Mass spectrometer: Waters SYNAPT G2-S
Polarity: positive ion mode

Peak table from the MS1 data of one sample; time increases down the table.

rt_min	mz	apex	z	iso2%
11.26	708.561	2.7e3	1	-
11.26	448.376	1.2e3	-	-
11.26	464.350	7.4e2	-	-
11.26	857.715	4.3e2	-	-
11.26	698.592	4.3e2	1	-
11.26	720.523	4.0e2	-	-
11.26	250.178	3.3e2	-	-
11.26	187.144	3.1e2	-	-
11.26	435.198	2.9e2	-	-
11.26	484.254	2.8e2	-	-
11.26	801.635	2.8e2	-	-
11.26	773.663	2.8e2	-	-
11.27	544.455	3.7e2	-	-
11.27	834.753	3.6e2	-	-
11.27	594.373	3.6e2	-	-
11.27	799.674	3.2e2	-	-
11.27	313.274	2.9e2	-	-
11.27	775.622	2.8e2	-	-
11.27	721.514	2.7e2	-	-
11.29	700.576	5.7e2	-	-
11.29	580.519	4.4e2	-	-
11.29	217.105	4.0e2	-	-
11.29	838.786	3.6e2	2	-
11.29	670.561	3.0e2	-	-
11.29	418.263	2.9e2	-	-
11.32	577.444	4.9e3	1	11
11.32	572.487	3.3e3	1	-
11.32	383.316	2.2e3	-	-
11.32	845.693	1.0e3	1	-
11.32	808.736	8.3e2	1	-
11.32	850.783	7.9e2	-	-
11.32	551.502	7.1e2	1	-
11.32	782.723	6.6e2	-	-
11.32	796.730	5.6e2	-	-
11.32	855.686	5.5e2	1	-
11.32	832.239	5.3e2	-	-
11.32	870.699	4.9e2	-	-
11.32	539.378	4.8e2	-	-
11.32	877.805	4.1e2	-	-
11.32	790.640	3.9e2	-	-
11.32	606.471	3.9e2	-	-
11.32	313.185	3.8e2	-	-
11.32	923.741	3.8e2	1	-
11.32	821.742	3.7e2	-	-
11.32	787.676	3.6e2	-	-
11.32	704.549	3.5e2	-	-
11.32	829.713	3.5e2	-	-
11.32	430.243	3.5e2	-	-
11.32	893.701	3.2e2	-	-
11.32	458.275	3.0e2	-	-
11.32	1034.805	3.0e2	-	-
11.32	815.639	3.0e2	-	-
11.32	714.583	2.9e2	-	-
11.32	607.468	2.8e2	-	-
11.32	882.764	2.8e2	-	-
11.32	828.652	2.7e2	-	-
11.34	694.537	1.2e3	-	-
11.34	843.664	4.0e2	-	-
11.34	823.755	3.8e2	-	-
11.34	736.548	3.6e2	-	-
11.34	782.607	3.4e2	-	-
11.34	780.708	3.3e2	-	-
11.34	846.755	3.1e2	-	-
11.34	402.240	2.8e2	-	-
11.34	144.982	2.7e2	-	-
11.35	640.586	5.1e3	1	10
11.35	705.506	7.3e2	-	-
11.35	721.502	5.4e2	1	-
11.35	815.715	3.9e2	-	-
11.35	732.584	3.1e2	-	-
11.35	291.141	3.0e2	-	-
11.35	577.327	3.0e2	-	-
11.35	441.320	2.9e2	-	-
11.35	490.292	2.7e2	-	-
11.37	693.529	2.0e3	2	-
11.37	664.534	1.7e3	-	-
11.37	897.729	5.2e2	-	-
11.37	731.524	5.1e2	-	-
11.37	876.794	5.0e2	-	-
11.37	551.329	4.2e2	-	-
11.37	748.551	3.8e2	-	-
11.37	402.355	3.5e2	-	-
11.37	708.512	3.5e2	-	-
11.37	683.511	2.8e2	-	-
11.37	842.674	2.8e2	-	-
11.39	680.480	8.9e2	1	-
11.39	789.625	4.5e2	-	-
11.39	859.705	4.5e2	-	-
11.39	439.197	4.4e2	-	-
11.39	635.486	3.8e2	-	-
11.39	684.573	3.4e2	-	-
11.39	177.113	3.3e2	-	-
11.39	734.526	3.3e2	-	-
11.39	898.777	3.2e2	-	-
11.39	710.591	2.9e2	-	-
11.41	607.392	1.2e3	1	-
11.41	832.682	4.4e2	-	-
11.41	820.654	4.2e2	-	-
11.41	731.577	3.6e2	-	-
11.41	815.585	3.5e2	-	-
11.41	561.360	3.1e2	-	-
11.42	610.576	1.0e3	1	-
11.42	470.333	8.9e2	-	-
11.42	732.509	8.3e2	1	-
11.42	776.621	4.0e2	-	-
11.42	601.429	3.6e2	-	-
11.42	563.506	3.3e2	-	-
11.42	735.526	3.2e2	-	-
11.42	792.586	3.1e2	-	-
11.42	813.628	2.8e2	-	-
11.42	777.537	2.8e2	-	-
11.42	709.512	2.7e2	-	-
11.44	485.301	2.3e3	1	-
11.44	843.684	9.7e2	-	-
11.44	694.530	5.6e2	-	-
11.44	920.745	4.4e2	-	-
11.44	827.625	3.7e2	-	-
11.44	801.684	3.4e2	-	-
11.44	150.113	3.1e2	-	-
11.44	149.023	2.9e2	-	-
11.46	876.801	6.4e2	-	-
11.46	691.496	3.6e2	-	-
11.46	833.238	3.5e2	-	-
11.46	920.708	3.0e2	-	-
11.46	827.714	3.0e2	-	-
11.46	794.710	2.8e2	-	-
11.46	801.643	2.7e2	-	-
11.46	761.570	2.7e2	-	-
11.47	522.597	5.9e2	1	-
11.47	818.668	5.5e2	-	-
11.47	462.290	5.4e2	-	-
11.47	747.549	5.2e2	-	-
11.47	301.075	5.1e2	-	-
11.47	920.731	4.9e2	-	-
11.47	870.659	3.7e2	-	-
11.47	499.318	3.7e2	-	-
11.47	483.345	3.0e2	-	-
11.49	620.509	1.0e3	-	-
11.49	827.644	5.7e2	-	-
11.49	489.290	4.9e2	-	-
11.49	689.491	4.6e2	-	-
11.49	867.676	3.1e2	-	-
11.49	806.721	3.0e2	-	-
11.51	666.602	7.2e2	1	-
11.51	848.761	5.9e2	1	-
11.51	921.736	5.1e2	-	-
11.51	717.505	3.9e2	-	-
11.51	814.585	3.7e2	-	-
11.51	804.660	3.6e2	-	-
11.51	841.722	3.4e2	-	-
11.51	783.721	2.7e2	-	-
11.53	517.334	4.2e2	-	-
11.53	705.514	4.2e2	-	-
11.53	817.654	3.3e2	-	-
11.53	594.456	3.0e2	-	-
11.53	804.647	2.9e2	-	-
11.53	766.689	2.7e2	-	-
11.54	706.508	3.8e2	-	-
11.54	761.601	3.6e2	-	-
11.54	990.784	3.4e2	-	-
11.54	837.771	3.0e2	-	-
11.56	553.390	1.3e3	-	-
11.56	531.408	1.1e3	-	-
11.56	850.786	6.8e2	-	-
11.56	764.560	6.0e2	-	-
11.56	668.618	4.9e2	-	-
11.56	692.617	4.6e2	-	-
11.56	365.135	4.4e2	-	-
11.56	689.536	3.1e2	-	-
11.56	626.652	2.8e2	-	-
11.56	862.780	2.7e2	-	-
11.56	103.076	2.7e2	-	-
11.59	843.679	9.8e2	-	-
11.59	845.693	9.5e2	-	-
11.59	841.666	8.1e2	-	-
11.59	810.752	7.6e2	1	-
11.59	851.788	5.9e2	-	-
11.59	869.697	5.8e2	-	-
11.59	551.505	5.4e2	-	-
11.59	795.724	5.2e2	-	-
11.59	797.741	5.0e2	-	-
11.59	691.490	5.0e2	-	-
11.59	838.780	4.6e2	-	-
11.59	898.773	4.5e2	-	-
11.59	577.519	4.2e2	-	-
11.59	855.740	4.2e2	-	-
11.59	820.649	3.7e2	-	-
11.59	672.537	3.2e2	-	-
11.59	895.705	3.2e2	-	-
11.59	584.406	2.8e2	-	-
11.59	879.737	2.7e2	-	-
11.61	682.508	5.9e2	-	-
11.61	133.063	3.1e2	-	-
11.61	351.142	3.0e2	-	-
11.61	746.551	2.7e2	-	-
11.61	881.754	2.7e2	-	-
11.62	897.735	4.8e2	-	-
11.62	667.560	3.9e2	-	-
11.62	832.693	3.8e2	1	-
11.62	855.691	2.8e2	-	-
11.64	1035.747	3.8e3	1	32
11.64	462.389	4.5e2	-	-
11.64	723.549	4.0e2	-	-
11.64	199.180	3.6e2	-	-
11.64	896.766	2.8e2	-	-
11.66	544.457	5.7e2	-	-
11.66	614.484	4.0e2	-	-
11.66	284.334	4.0e2	-	-
11.66	866.680	3.0e2	-	-
11.67	326.378	4.5e2	-	-
11.67	483.221	3.8e2	-	-
11.67	994.732	3.5e2	-	-
11.67	577.334	3.5e2	-	-
11.67	508.580	3.2e2	-	-
11.67	230.140	3.1e2	-	-
11.69	626.658	3.1e3	1	11
11.69	857.705	4.5e2	-	-
11.69	871.727	4.1e2	-	-
11.69	728.602	4.0e2	-	-
11.69	638.556	3.8e2	-	-
11.69	512.379	3.6e2	-	-
11.69	665.385	3.4e2	-	-
11.69	148.087	3.2e2	-	-
11.69	600.465	2.8e2	-	-
11.69	826.613	2.7e2	-	-
11.69	816.607	2.7e2	-	-
11.71	723.557	5.4e2	-	-
11.71	621.361	5.1e2	-	-
11.71	187.144	4.3e2	-	-
11.71	921.745	3.6e2	-	-
11.71	809.567	2.9e2	-	-
11.73	776.536	5.5e2	-	-
11.73	823.758	5.1e2	-	-
11.73	654.603	4.5e2	1	-
11.73	783.601	3.3e2	-	-
11.73	787.617	3.2e2	1	-
11.73	829.732	3.0e2	-	-
11.74	870.657	5.2e2	1	-
11.74	829.655	4.0e2	-	-
11.74	739.574	3.4e2	-	-
11.74	527.248	3.1e2	-	-
11.76	570.596	2.8e3	1	-
11.76	816.587	5.5e2	-	-
11.76	815.647	5.3e2	-	-
11.76	867.688	4.4e2	-	-
11.76	598.628	3.8e2	-	-
11.76	842.670	3.5e2	-	-
11.76	418.264	3.4e2	-	-
11.76	775.613	3.3e2	-	-
11.76	702.534	3.3e2	-	-
11.76	809.737	3.2e2	-	-
11.76	771.563	2.7e2	-	-
11.78	627.431	3.5e2	-	-
11.78	402.354	3.3e2	-	-
11.79	722.549	1.6e3	2	-
11.79	872.721	4.9e2	-	-
11.79	830.671	4.4e2	-	-
11.79	717.502	4.0e2	-	-
11.79	787.578	3.9e2	-	-
11.79	920.737	3.8e2	-	-
11.79	950.712	3.6e2	1	-
11.79	337.104	3.3e2	-	-
11.79	301.073	3.3e2	-	-
11.79	231.252	3.1e2	-	-
11.79	312.363	3.0e2	-	-
11.79	926.696	2.9e2	-	-
11.79	689.530	2.8e2	-	-
11.79	881.748	2.7e2	-	-
11.81	796.738	8.0e2	-	-
11.81	768.703	5.2e2	-	-
11.81	701.530	5.1e2	-	-
11.81	269.100	5.0e2	-	-
11.81	920.704	3.7e2	-	-
11.81	790.576	3.1e2	1	-
11.81	705.547	3.0e2	-	-
11.81	892.665	3.0e2	-	-
11.81	820.561	2.9e2	-	-
11.81	893.692	2.8e2	-	-
11.83	789.633	6.5e2	-	-
11.83	815.654	5.8e2	1	-
11.83	855.675	5.1e2	-	-
11.83	946.757	5.0e2	1	-
11.83	895.713	4.2e2	-	-
11.83	414.270	2.7e2	-	-
11.83	556.443	2.7e2	-	-
11.86	441.297	1.3e3	1	-
11.86	429.239	9.9e2	-	-
11.86	848.767	8.3e2	-	-
11.86	829.666	8.1e2	-	-
11.86	537.484	7.9e2	1	-
11.86	825.772	7.7e2	-	-
11.86	808.741	6.9e2	-	-
11.86	838.780	6.6e2	-	-
11.86	523.472	6.3e2	-	-
11.86	827.707	6.0e2	1	-
11.86	902.817	5.1e2	-	-
11.86	801.693	5.1e2	1	-
11.86	621.361	4.5e2	-	-
11.86	552.505	4.4e2	-	-
11.86	747.551	4.2e2	1	-
11.86	583.403	4.1e2	-	-
11.86	766.602	4.0e2	-	-
11.86	862.783	3.8e2	-	-
11.86	903.736	3.6e2	-	-
11.86	870.736	3.6e2	-	-
11.86	851.785	3.5e2	-	-
11.86	383.315	3.5e2	-	-
11.86	363.310	3.5e2	-	-
11.86	734.533	3.4e2	-	-
11.86	727.541	3.4e2	-	-
11.86	813.636	3.4e2	-	-
11.86	806.720	3.4e2	-	-
11.86	866.695	3.3e2	-	-
11.86	712.605	3.2e2	-	-
11.86	574.536	3.1e2	-	-
11.86	792.587	2.9e2	-	-
11.86	856.724	2.9e2	-	-
11.86	776.586	2.8e2	-	-
11.86	666.598	2.7e2	-	-
11.87	906.686	7.4e2	1	57
11.87	738.571	5.7e2	-	-
11.87	857.692	5.7e2	-	-
11.87	844.689	4.7e2	-	-
11.87	638.476	3.7e2	-	-
11.87	952.726	3.2e2	-	-
11.87	846.751	3.1e2	-	-
11.87	788.633	2.9e2	-	-
11.87	990.778	2.7e2	-	-
11.87	640.585	2.7e2	-	-
11.89	815.640	4.7e2	-	-
11.89	594.369	4.2e2	-	-
11.89	549.490	3.6e2	-	-
11.89	919.695	3.6e2	-	-
11.89	865.677	3.0e2	-	-
11.89	567.385	2.7e2	-	-
11.91	919.709	4.8e2	-	-
11.91	834.755	4.7e2	-	-
11.91	846.705	4.7e2	-	-
11.91	550.416	3.9e2	-	-
11.91	836.648	3.5e2	-	-
11.91	731.519	3.3e2	-	-
11.91	705.466	3.2e2	-	-
11.91	815.601	3.2e2	-	-
11.91	594.421	3.1e2	-	-
11.91	250.178	2.9e2	-	-
11.91	199.180	2.8e2	-	-
11.91	677.517	2.7e2	-	-
11.93	689.486	6.5e2	-	-
11.93	551.501	6.1e2	-	-
11.93	745.539	4.9e2	-	-
11.93	645.467	4.8e2	-	-
11.93	826.634	4.0e2	-	-
11.93	787.587	3.3e2	-	-
11.93	837.771	3.1e2	-	-
11.93	764.558	3.1e2	-	-
11.93	685.430	2.9e2	-	-
11.93	728.596	2.8e2	-	-
11.94	505.183	8.3e2	-	-
11.94	871.709	7.6e2	-	-
11.94	898.780	4.9e2	-	-
11.94	864.675	4.4e2	-	-
11.94	217.104	3.9e2	-	-
11.94	856.688	3.5e2	-	-
11.94	172.095	3.4e2	-	-
11.94	853.725	3.0e2	-	-
11.94	693.531	3.0e2	-	-
11.94	675.515	2.9e2	-	-
11.94	703.492	2.8e2	-	-
11.96	230.248	1.2e3	-	-
11.96	822.752	8.7e2	1	-
11.96	603.531	3.6e2	-	-
11.96	694.538	3.4e2	-	-
11.96	563.503	2.9e2	-	-
11.98	654.601	5.4e2	-	-
11.98	719.518	4.7e2	-	-
11.98	133.086	4.5e2	-	-
11.98	858.708	3.3e2	-	-
11.98	695.590	3.3e2	-	-
11.98	561.362	2.9e2	-	-
11.99	258.279	9.1e2	-	-
11.99	862.658	7.4e2	1	-
11.99	782.720	5.5e2	-	-
11.99	717.562	4.8e2	-	-
11.99	696.576	4.1e2	-	-
11.99	790.641	3.6e2	-	-
11.99	683.518	2.9e2	-	-
11.99	311.294	2.7e2	-	-
12.01	714.586	3.4e2	-	-
12.01	577.330	3.3e2	-	-
12.01	639.489	3.3e2	-	-
12.01	687.561	3.1e2	-	-
12.03	782.567	8.1e2	1	-
12.03	621.452	3.0e2	-	-
12.03	570.459	2.7e2	-	-
12.05	645.460	6.5e2	-	-
12.05	689.480	5.5e2	-	-
12.05	818.637	4.6e2	1	-
12.05	829.677	4.3e2	-	-
12.05	517.330	3.7e2	-	-
12.05	656.493	3.6e2	-	-
